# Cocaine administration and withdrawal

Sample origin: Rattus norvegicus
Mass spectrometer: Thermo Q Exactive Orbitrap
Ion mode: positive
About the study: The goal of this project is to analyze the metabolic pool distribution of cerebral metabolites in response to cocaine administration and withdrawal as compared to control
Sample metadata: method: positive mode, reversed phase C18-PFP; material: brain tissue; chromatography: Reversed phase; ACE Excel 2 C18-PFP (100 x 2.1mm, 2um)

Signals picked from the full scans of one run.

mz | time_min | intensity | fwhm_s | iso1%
203.1 | 2.23 | 3.6e4 | 3 | -
612.1 | 2.24 | 1.1e5 | 4 | -
499.5 | 2.24 | 3.9e4 | 3 | -
494.5 | 2.24 | 6.5e4 | 2 | -
646.0 | 2.24 | 6.4e4 | 2 | 45
579.6 | 2.25 | 9.2e4 | 2 | 13
295.1 | 2.25 | 6.0e4 | 2 | -
482.5 | 2.25 | 5.6e4 | 2 | -
435.1 | 2.25 | 5.3e4 | 2 | -
442.0 | 2.25 | 4.0e4 | 3 | -
368.2 | 2.26 | 1.0e5 | 2 | 12
741.6 | 2.26 | 5.4e4 | 2 | 27
464.3 | 2.26 | 3.8e4 | 3 | -
368.9 | 2.26 | 3.2e4 | 4 | 33
337.1 | 2.26 | 3.0e4 | 4 | -
467.0 | 2.26 | 2.9e4 | 5 | 46
442.4 | 2.26 | 1.1e5 | 2 | -
552.0 | 2.26 | 4.9e4 | 3 | 38
621.0 | 2.26 | 3.2e4 | 3 | -
301.3 | 2.27 | 9.6e4 | 2 | 28
663.6 | 2.27 | 3.5e4 | 5 | -
612.9 | 2.28 | 7.0e4 | 1 | -
367.9 | 2.29 | 1.1e5 | 2 | -
324.1 | 2.29 | 4.4e4 | 2 | -
482.0 | 2.29 | 3.9e4 | 3 | -
402.2 | 2.29 | 3.8e4 | 2 | -
691.4 | 2.29 | 3.1e4 | 3 | 44
139.2 | 2.31 | 3.9e4 | 28 | -
300.3 | 2.31 | 6.2e4 | 2 | -
664.1 | 2.31 | 4.6e4 | 2 | -
761.7 | 2.31 | 4.1e4 | 2 | -
167.1 | 2.31 | 3.7e4 | 18 | -
556.7 | 2.31 | 3.3e4 | 3 | -
253.3 | 2.31 | 3.3e4 | 7 | -
761.1 | 2.32 | 8.5e4 | 2 | -
478.2 | 2.32 | 4.2e4 | 2 | -
222.1 | 2.32 | 4.0e4 | 3 | -
476.5 | 2.33 | 7.9e4 | 2 | -
760.2 | 2.33 | 5.5e4 | 3 | -
460.1 | 2.33 | 4.6e4 | 2 | -
306.2 | 2.33 | 9.1e4 | 2 | 21
194.1 | 2.33 | 7.8e4 | 3 | -
95.4 | 2.33 | 7.8e4 | 10 | -
356.1 | 2.33 | 4.6e4 | 2 | -
225.2 | 2.33 | 3.3e4 | 4 | -
594.4 | 2.33 | 3.2e4 | 3 | -
159.0 | 2.34 | 5.5e4 | 3 | -
176.1 | 2.34 | 4.8e4 | 3 | -
578.1 | 2.34 | 4.0e4 | 2 | 32
860.6 | 2.34 | 3.9e4 | 3 | -
148.1 | 2.34 | 3.1e4 | 6 | -
574.2 | 2.35 | 1.3e5 | 2 | 32
515.0 | 2.35 | 7.4e4 | 2 | 13
431.1 | 2.35 | 7.0e4 | 3 | 23
172.1 | 2.35 | 5.7e4 | 2 | -
888.8 | 2.35 | 3.6e4 | 2 | -
137.2 | 2.35 | 3.6e4 | 3 | -
469.2 | 2.35 | 3.4e4 | 2 | -
457.9 | 2.35 | 3.1e4 | 4 | -
295.2 | 2.35 | 6.5e4 | 3 | -
686.4 | 2.35 | 5.0e4 | 1 | -
557.8 | 2.35 | 4.0e4 | 3 | -
610.4 | 2.35 | 3.2e4 | 4 | -
213.8 | 2.35 | 3.1e4 | 2 | -
596.1 | 2.36 | 7.5e4 | 4 | 18
440.8 | 2.37 | 1.1e5 | 2 | 33
87.2 | 2.37 | 6.5e4 | 19 | -
144.2 | 2.37 | 3.9e4 | 5 | -
451.7 | 2.37 | 3.7e4 | 4 | -
552.9 | 2.37 | 4.3e4 | 2 | 32
147.1 | 2.37 | 4.2e4 | 5 | -
292.3 | 2.37 | 3.8e4 | 2 | -
173.1 | 2.37 | 3.6e4 | 19 | -
162.1 | 2.37 | 3.3e4 | 18 | -
604.5 | 2.39 | 4.8e4 | 3 | 34
563.3 | 2.39 | 3.1e4 | 3 | -
344.9 | 2.40 | 8.7e4 | 2 | 17
382.5 | 2.40 | 4.7e4 | 2 | 31
704.5 | 2.40 | 3.7e4 | 3 | -
814.3 | 2.40 | 3.6e4 | 3 | -
976.8 | 2.40 | 3.6e4 | 2 | -
685.9 | 2.40 | 3.4e4 | 5 | -
743.0 | 2.40 | 6.5e4 | 3 | 28
262.2 | 2.40 | 5.4e4 | 2 | -
526.9 | 2.41 | 1.2e5 | 3 | 16
395.5 | 2.41 | 8.7e4 | 3 | -
467.3 | 2.41 | 3.1e4 | 3 | -
626.1 | 2.42 | 8.0e4 | 2 | 38
462.7 | 2.42 | 4.6e4 | 2 | 48
813.8 | 2.42 | 1.0e5 | 2 | -
375.1 | 2.42 | 7.9e4 | 2 | 19
413.1 | 2.42 | 7.4e4 | 2 | -
510.1 | 2.42 | 6.4e4 | 2 | 37
976.4 | 2.42 | 5.5e4 | 3 | 40
694.3 | 2.42 | 3.6e4 | 3 | -
650.5 | 2.42 | 3.4e4 | 3 | -
518.5 | 2.43 | 1.1e5 | 2 | -
697.7 | 2.43 | 5.4e4 | 2 | -
650.8 | 2.43 | 4.2e4 | 4 | -
693.8 | 2.43 | 4.2e4 | 2 | -
776.8 | 2.43 | 3.8e4 | 4 | -
305.2 | 2.43 | 3.7e4 | 3 | -
512.2 | 2.43 | 3.6e4 | 2 | -
705.1 | 2.43 | 3.2e4 | 5 | 65
501.0 | 2.44 | 7.1e4 | 2 | 22
237.1 | 2.44 | 6.6e4 | 3 | 27
224.1 | 2.44 | 5.1e4 | 4 | -
283.2 | 2.44 | 4.1e4 | 3 | -
602.9 | 2.44 | 3.9e4 | 4 | -
795.8 | 2.44 | 3.7e4 | 3 | 35
253.9 | 2.44 | 3.5e4 | 2 | -
643.7 | 2.44 | 3.4e4 | 3 | -
580.6 | 2.44 | 2.8e4 | 2 | -
261.1 | 2.44 | 1.2e5 | 2 | -
642.9 | 2.44 | 9.8e4 | 2 | 18
482.6 | 2.44 | 9.5e4 | 2 | 19
314.1 | 2.44 | 6.1e4 | 2 | 30
576.5 | 2.44 | 5.3e4 | 4 | -
160.2 | 2.44 | 5.1e4 | 4 | -
545.5 | 2.44 | 5.0e4 | 2 | -
709.9 | 2.44 | 4.8e4 | 2 | 26
843.4 | 2.44 | 4.3e4 | 2 | -
427.1 | 2.45 | 1.3e5 | 4 | -
643.1 | 2.45 | 8.4e4 | 4 | 21
577.0 | 2.45 | 5.2e4 | 4 | -
651.9 | 2.45 | 4.9e4 | 3 | -
670.3 | 2.45 | 3.6e4 | 2 | -
503.0 | 2.45 | 3.5e4 | 4 | -
794.4 | 2.46 | 9.7e4 | 3 | -
494.6 | 2.46 | 8.6e4 | 2 | -
354.2 | 2.46 | 6.0e4 | 3 | 33
426.0 | 2.46 | 5.0e4 | 2 | -
212.9 | 2.46 | 4.7e4 | 6 | -
218.1 | 2.46 | 4.8e4 | 4 | -
360.1 | 2.46 | 3.3e4 | 3 | -
104.3 | 2.46 | 3.2e4 | 19 | -
571.2 | 2.47 | 5.7e4 | 2 | 46
457.4 | 2.47 | 3.9e4 | 2 | -
490.7 | 2.47 | 3.0e4 | 2 | -
666.3 | 2.48 | 1.0e5 | 2 | 39
430.5 | 2.48 | 4.2e4 | 3 | -
105.1 | 2.48 | 4.3e4 | 26 | -
307.2 | 2.48 | 3.3e4 | 2 | -
487.2 | 2.49 | 8.8e4 | 4 | 46
542.0 | 2.49 | 6.5e4 | 3 | -
199.0 | 2.50 | 6.2e4 | 15 | -
143.2 | 2.50 | 3.4e4 | 21 | -
486.6 | 2.50 | 1.0e5 | 2 | -
179.2 | 2.50 | 4.1e4 | 3 | -
213.9 | 2.50 | 3.8e4 | 2 | -
983.5 | 2.50 | 3.5e4 | 2 | -
215.1 | 2.50 | 2.9e4 | 3 | -
305.2 | 2.50 | 2.9e4 | 2 | -
537.3 | 2.51 | 5.7e4 | 3 | -
805.6 | 2.51 | 5.0e4 | 2 | -
806.2 | 2.51 | 3.4e4 | 2 | -
414.1 | 2.52 | 1.2e5 | 3 | -
612.3 | 2.52 | 9.7e4 | 2 | 56
299.6 | 2.52 | 8.0e4 | 3 | -
249.2 | 2.52 | 5.0e4 | 4 | -
528.9 | 2.52 | 4.5e4 | 1 | -
663.1 | 2.52 | 3.9e4 | 6 | -
671.2 | 2.52 | 3.5e4 | 2 | -
648.9 | 2.52 | 3.2e4 | 2 | -
582.0 | 2.52 | 9.0e4 | 3 | -
448.7 | 2.52 | 8.0e4 | 2 | -
300.1 | 2.52 | 6.2e4 | 4 | -
552.6 | 2.52 | 6.0e4 | 3 | 47
449.7 | 2.52 | 6.0e4 | 2 | -
558.6 | 2.52 | 6.0e4 | 3 | -
366.0 | 2.52 | 5.3e4 | 2 | -
402.6 | 2.52 | 5.3e4 | 4 | -
609.4 | 2.52 | 4.9e4 | 3 | -
439.2 | 2.52 | 4.5e4 | 3 | -
583.5 | 2.52 | 3.8e4 | 6 | -
651.8 | 2.52 | 3.7e4 | 3 | -
403.3 | 2.52 | 3.3e4 | 3 | -
413.3 | 2.52 | 3.2e4 | 6 | -
864.2 | 2.52 | 3.1e4 | 2 | -
708.8 | 2.52 | 3.0e4 | 4 | -
556.2 | 2.52 | 3.0e4 | 5 | -
447.8 | 2.53 | 1.1e5 | 2 | -
363.4 | 2.53 | 1.1e5 | 2 | -
557.7 | 2.53 | 8.4e4 | 3 | -
446.6 | 2.53 | 8.0e4 | 2 | -
544.1 | 2.53 | 7.6e4 | 3 | -
581.4 | 2.53 | 6.8e4 | 2 | -
192.2 | 2.53 | 6.6e4 | 2 | -
571.7 | 2.53 | 6.3e4 | 2 | -
390.1 | 2.53 | 6.0e4 | 3 | -
693.3 | 2.53 | 5.4e4 | 3 | -
445.2 | 2.53 | 5.1e4 | 2 | -
362.4 | 2.53 | 4.7e4 | 3 | -
580.0 | 2.53 | 4.6e4 | 3 | -
452.2 | 2.53 | 4.6e4 | 3 | -
517.0 | 2.53 | 4.6e4 | 2 | -
451.1 | 2.53 | 4.4e4 | 4 | -
440.0 | 2.53 | 4.3e4 | 2 | 40
559.7 | 2.53 | 4.2e4 | 3 | -
453.0 | 2.53 | 3.6e4 | 4 | -
592.3 | 2.53 | 3.6e4 | 2 | -
565.4 | 2.53 | 3.6e4 | 3 | -
301.1 | 2.53 | 3.3e4 | 6 | -
816.0 | 2.53 | 3.2e4 | 6 | -
681.2 | 2.53 | 3.1e4 | 3 | -
697.7 | 2.53 | 3.1e4 | 4 | -
632.3 | 2.53 | 3.1e4 | 3 | 44
381.1 | 2.53 | 3.0e4 | 3 | -
533.2 | 2.53 | 2.9e4 | 2 | -
454.1 | 2.53 | 2.9e4 | 2 | -
597.8 | 2.54 | 9.8e4 | 4 | -
575.9 | 2.54 | 9.7e4 | 1 | -
658.0 | 2.54 | 9.2e4 | 3 | 31
483.1 | 2.54 | 7.5e4 | 3 | -
578.0 | 2.54 | 5.3e4 | 7 | 61
672.3 | 2.54 | 5.0e4 | 1 | -
350.8 | 2.54 | 4.8e4 | 3 | -
662.5 | 2.54 | 4.7e4 | 3 | -
628.9 | 2.54 | 4.5e4 | 2 | -
758.3 | 2.54 | 4.1e4 | 4 | 56
673.3 | 2.54 | 4.1e4 | 3 | -
611.4 | 2.54 | 4.1e4 | 5 | -
694.2 | 2.54 | 4.0e4 | 2 | -
389.2 | 2.54 | 3.6e4 | 3 | -
643.9 | 2.54 | 3.5e4 | 4 | -
540.0 | 2.54 | 3.5e4 | 4 | -
538.8 | 2.54 | 3.5e4 | 4 | -
749.1 | 2.54 | 3.5e4 | 4 | -
580.6 | 2.54 | 3.4e4 | 5 | -
630.7 | 2.54 | 3.2e4 | 2 | -
675.3 | 2.54 | 3.2e4 | 4 | -
715.1 | 2.54 | 3.2e4 | 6 | -
286.1 | 2.54 | 3.0e4 | 4 | -
590.2 | 2.55 | 1.2e5 | 3 | -
573.0 | 2.55 | 1.1e5 | 2 | -
576.9 | 2.55 | 7.6e4 | 3 | -
598.9 | 2.55 | 7.3e4 | 3 | -
634.1 | 2.55 | 6.9e4 | 3 | -
588.8 | 2.55 | 5.4e4 | 3 | -
584.9 | 2.55 | 5.3e4 | 3 | -
443.9 | 2.55 | 5.1e4 | 4 | -
803.1 | 2.55 | 5.0e4 | 4 | 63
600.1 | 2.55 | 4.9e4 | 3 | -
803.8 | 2.55 | 4.7e4 | 3 | -
671.6 | 2.55 | 4.6e4 | 4 | -
626.9 | 2.55 | 4.5e4 | 3 | -
595.9 | 2.55 | 4.3e4 | 4 | -
600.8 | 2.55 | 4.2e4 | 3 | -
726.9 | 2.55 | 4.1e4 | 2 | -
560.9 | 2.55 | 4.0e4 | 2 | -
718.5 | 2.55 | 3.8e4 | 4 | -
501.4 | 2.55 | 3.4e4 | 4 | -
797.3 | 2.55 | 3.4e4 | 6 | -
643.4 | 2.55 | 3.3e4 | 3 | -
675.9 | 2.55 | 3.3e4 | 3 | -
674.0 | 2.55 | 3.2e4 | 4 | -
774.3 | 2.55 | 3.0e4 | 4 | -
722.8 | 2.55 | 3.0e4 | 3 | -
593.8 | 2.55 | 3.0e4 | 6 | -
406.1 | 2.55 | 3.0e4 | 3 | -
265.3 | 2.55 | 2.9e4 | 2 | -
817.6 | 2.56 | 1.3e5 | 2 | 36
545.6 | 2.56 | 1.2e5 | 2 | 27
605.7 | 2.56 | 1.2e5 | 4 | -
207.2 | 2.56 | 1.2e5 | 3 | -
590.8 | 2.56 | 1.1e5 | 3 | -
667.4 | 2.56 | 1.1e5 | 2 | -
668.0 | 2.56 | 1.0e5 | 2 | -
384.8 | 2.56 | 9.8e4 | 3 | -
768.2 | 2.56 | 9.6e4 | 3 | 42
729.0 | 2.56 | 9.2e4 | 1 | -
599.5 | 2.56 | 8.2e4 | 4 | -
596.3 | 2.56 | 6.4e4 | 3 | -
110.2 | 2.56 | 6.0e4 | 2 | -
367.1 | 2.56 | 5.6e4 | 3 | -
652.7 | 2.56 | 5.2e4 | 2 | -
717.4 | 2.56 | 5.0e4 | 2 | -
512.6 | 2.56 | 4.2e4 | 2 | -
445.8 | 2.56 | 4.2e4 | 5 | -
774.7 | 2.56 | 3.8e4 | 3 | 73
216.2 | 2.56 | 3.3e4 | 3 | -
734.0 | 2.56 | 3.3e4 | 3 | -
749.9 | 2.56 | 3.2e4 | 3 | -
695.1 | 2.56 | 3.1e4 | 4 | -
622.8 | 2.56 | 3.1e4 | 4 | -
779.3 | 2.56 | 2.9e4 | 3 | -
616.0 | 2.56 | 2.8e4 | 3 | -
606.9 | 2.56 | 1.2e5 | 2 | 35
592.0 | 2.56 | 1.1e5 | 3 | -
316.0 | 2.56 | 7.3e4 | 3 | 36
302.1 | 2.56 | 5.6e4 | 3 | -
384.4 | 2.56 | 5.2e4 | 3 | -
623.3 | 2.56 | 4.9e4 | 2 | 48
532.1 | 2.56 | 4.7e4 | 4 | -
614.8 | 2.56 | 4.3e4 | 1 | -
609.1 | 2.56 | 4.2e4 | 1 | -
541.5 | 2.56 | 3.9e4 | 4 | -
393.3 | 2.56 | 3.7e4 | 3 | -
616.8 | 2.56 | 3.6e4 | 3 | -
622.1 | 2.56 | 3.4e4 | 6 | -
783.1 | 2.56 | 3.4e4 | 3 | -
457.0 | 2.56 | 3.3e4 | 2 | -
767.4 | 2.56 | 3.1e4 | 3 | -
274.1 | 2.56 | 3.1e4 | 4 | -
245.0 | 2.56 | 3.1e4 | 3 | -
654.0 | 2.56 | 3.1e4 | 3 | -
644.5 | 2.56 | 3.0e4 | 4 | -
591.3 | 2.57 | 8.4e4 | 4 | -
669.6 | 2.57 | 6.0e4 | 2 | 68
217.1 | 2.57 | 5.8e4 | 4 | -
721.0 | 2.57 | 5.6e4 | 3 | 55
603.1 | 2.57 | 4.8e4 | 2 | -
618.0 | 2.57 | 4.6e4 | 3 | 47
564.0 | 2.57 | 3.2e4 | 4 | -
689.8 | 2.57 | 2.9e4 | 7 | -
908.4 | 2.58 | 6.8e4 | 3 | -
584.5 | 2.58 | 5.9e4 | 2 | -
318.2 | 2.58 | 3.6e4 | 3 | -
948.0 | 2.58 | 1.1e5 | 2 | -
399.1 | 2.58 | 1.0e5 | 4 | -
647.9 | 2.58 | 1.0e5 | 2 | -
195.1 | 2.58 | 8.9e4 | 7 | -
453.7 | 2.58 | 4.3e4 | 5 | -
158.2 | 2.58 | 3.2e4 | 3 | -
218.1 | 2.58 | 3.2e4 | 7 | -
791.4 | 2.58 | 3.2e4 | 6 | -
432.4 | 2.59 | 1.3e5 | 2 | -
710.8 | 2.59 | 1.2e5 | 2 | 72
799.1 | 2.59 | 3.6e4 | 4 | -
947.4 | 2.60 | 5.2e4 | 3 | -
333.1 | 2.60 | 4.5e4 | 4 | 29
714.3 | 2.60 | 3.2e4 | 4 | -
607.3 | 2.60 | 2.9e4 | 3 | -
413.9 | 2.61 | 9.9e4 | 3 | -
755.6 | 2.61 | 6.5e4 | 3 | 29
312.3 | 2.61 | 5.5e4 | 2 | -
311.3 | 2.61 | 5.3e4 | 2 | -
802.8 | 2.61 | 3.6e4 | 2 | -
631.2 | 2.61 | 3.6e4 | 4 | 58
755.1 | 2.61 | 3.5e4 | 8 | -
816.8 | 2.61 | 3.3e4 | 2 | 62
626.0 | 2.62 | 5.3e4 | 4 | -
468.0 | 2.62 | 5.2e4 | 4 | -
899.6 | 2.62 | 3.1e4 | 5 | -
568.4 | 2.62 | 1.1e5 | 2 | -
467.4 | 2.62 | 6.6e4 | 2 | -
520.4 | 2.62 | 6.2e4 | 3 | -
691.8 | 2.62 | 5.8e4 | 3 | -
641.4 | 2.62 | 3.3e4 | 3 | -
623.0 | 2.63 | 1.3e5 | 3 | 15
600.4 | 2.63 | 1.1e5 | 2 | 36
526.2 | 2.63 | 8.9e4 | 3 | -
899.9 | 2.63 | 8.8e4 | 3 | -
580.3 | 2.63 | 8.6e4 | 3 | -
295.2 | 2.63 | 7.0e4 | 2 | 31
209.2 | 2.63 | 6.6e4 | 5 | -
527.0 | 2.63 | 6.5e4 | 3 | -
410.4 | 2.63 | 5.7e4 | 2 | -
681.6 | 2.63 | 5.2e4 | 3 | -
587.7 | 2.63 | 5.0e4 | 4 | -
966.1 | 2.63 | 4.2e4 | 2 | 48
327.2 | 2.63 | 4.1e4 | 2 | -
911.2 | 2.63 | 3.8e4 | 2 | -
691.1 | 2.63 | 3.6e4 | 4 | -
514.7 | 2.63 | 3.5e4 | 3 | -
511.6 | 2.63 | 3.3e4 | 4 | -
349.4 | 2.63 | 3.3e4 | 2 | -
642.7 | 2.63 | 3.1e4 | 2 | -
411.1 | 2.63 | 3.1e4 | 2 | -
854.3 | 2.63 | 3.1e4 | 6 | -
933.6 | 2.63 | 3.0e4 | 2 | 34
519.1 | 2.63 | 3.0e4 | 2 | -
774.8 | 2.63 | 2.9e4 | 3 | -
181.0 | 2.64 | 1.2e5 | 6 | -
725.1 | 2.64 | 1.1e5 | 3 | -
670.8 | 2.64 | 9.6e4 | 3 | 54
416.0 | 2.64 | 5.4e4 | 1 | -
199.0 | 2.64 | 5.0e4 | 6 | -
557.5 | 2.64 | 4.8e4 | 2 | -
375.2 | 2.64 | 4.6e4 | 2 | 39
872.1 | 2.64 | 4.3e4 | 4 | -
205.1 | 2.64 | 4.1e4 | 7 | -
536.7 | 2.64 | 3.7e4 | 5 | -
511.3 | 2.64 | 3.6e4 | 4 | -
351.4 | 2.64 | 3.2e4 | 2 | -
796.6 | 2.64 | 3.0e4 | 5 | -
834.8 | 2.64 | 9.5e4 | 3 | -
523.7 | 2.64 | 6.2e4 | 2 | -
530.4 | 2.64 | 5.3e4 | 4 | -
929.8 | 2.64 | 4.9e4 | 3 | 30
502.4 | 2.65 | 6.2e4 | 4 | -
95.2 | 2.65 | 4.9e4 | 4 | -
638.4 | 2.65 | 3.1e4 | 3 | -
705.9 | 2.65 | 2.9e4 | 5 | -
488.6 | 2.66 | 9.3e4 | 3 | 20
757.0 | 2.66 | 5.5e4 | 2 | -
650.9 | 2.66 | 5.4e4 | 4 | -
165.1 | 2.66 | 4.1e4 | 8 | -
765.8 | 2.66 | 3.2e4 | 3 | 58
765.2 | 2.66 | 3.0e4 | 2 | -
